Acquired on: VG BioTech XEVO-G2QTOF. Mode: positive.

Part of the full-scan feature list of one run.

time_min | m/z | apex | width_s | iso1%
13.04 | 109.022 | 6.9e2 | 0 | -
13.05 | 159.968 | 1.1e3 | 9 | 19
13.16 | 154.990 | 8.3e2 | 4 | -
13.23 | 159.971 | 8.8e2 | 2 | -
13.41 | 159.968 | 1.2e3 | 17 | -
13.49 | 159.972 | 8.7e2 | 1 | 8
13.51 | 159.969 | 1.2e3 | 19 | -
13.60 | 186.956 | 7.1e2 | 17 | -
13.84 | 186.957 | 8.2e2 | 2 | -
13.85 | 159.969 | 9.5e2 | 14 | -
13.98 | 186.956 | 6.9e2 | 6 | 19
14.08 | 158.960 | 1.4e3 | 1 | -
14.10 | 186.957 | 7.0e2 | 4 | -
14.35 | 186.957 | 6.9e2 | 3 | 15
14.52 | 159.969 | 6.6e2 | 4 | -
14.60 | 159.969 | 6.6e2 | 4 | -
14.66 | 159.970 | 6.7e2 | 4 | -
14.77 | 159.969 | 6.6e2 | 3 | -
14.84 | 159.969 | 7.6e2 | 4 | -
